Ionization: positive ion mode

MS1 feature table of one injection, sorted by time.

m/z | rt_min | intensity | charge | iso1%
651.590 | 16.24 | 4.2e1 | - | -
498.465 | 16.24 | 3.6e1 | - | -
696.601 | 16.24 | 3.3e1 | - | -
700.606 | 16.24 | 3.2e1 | - | -
669.552 | 16.24 | 2.0e1 | - | -
731.643 | 16.24 | 1.8e1 | - | -
635.091 | 16.25 | 6.6e1 | - | -
648.594 | 16.25 | 6.5e1 | - | -
632.561 | 16.25 | 6.4e1 | - | -
643.534 | 16.25 | 3.1e1 | - | -
182.956 | 16.25 | 2.2e1 | - | -
492.403 | 16.25 | 1.7e1 | - | -
621.564 | 16.26 | 6.2e1 | - | -
638.590 | 16.26 | 5.7e1 | - | -
526.483 | 16.26 | 4.5e1 | - | -
510.466 | 16.26 | 3.6e1 | - | -
684.578 | 16.26 | 3.4e1 | - | -
532.435 | 16.26 | 3.0e1 | - | -
510.364 | 16.26 | 1.7e1 | - | -
588.504 | 16.27 | 5.5e1 | - | -
666.616 | 16.27 | 5.4e1 | - | -
524.476 | 16.27 | 5.2e1 | - | -
574.493 | 16.27 | 4.7e1 | - | -
716.633 | 16.27 | 3.9e1 | - | -
661.575 | 16.27 | 3.5e1 | - | -
520.449 | 16.27 | 3.5e1 | - | -
610.571 | 16.28 | 6.5e1 | - | -
616.529 | 16.28 | 5.3e1 | - | -
652.615 | 16.28 | 4.9e1 | - | -
471.293 | 16.28 | 2.2e1 | - | -
625.467 | 16.28 | 2.1e1 | - | -
217.098 | 16.28 | 1.9e1 | - | -
485.327 | 16.28 | 1.6e1 | - | -
678.616 | 16.29 | 5.4e1 | - | -
540.503 | 16.29 | 5.1e1 | - | -
603.510 | 16.29 | 3.4e1 | - | -
626.614 | 16.29 | 2.2e1 | - | -
663.618 | 16.30 | 3.5e1 | - | -
496.441 | 16.30 | 3.4e1 | - | -
441.272 | 16.30 | 3.0e1 | - | -
